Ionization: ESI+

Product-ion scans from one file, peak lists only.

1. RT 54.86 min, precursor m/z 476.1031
strong (>30%): 476.1031
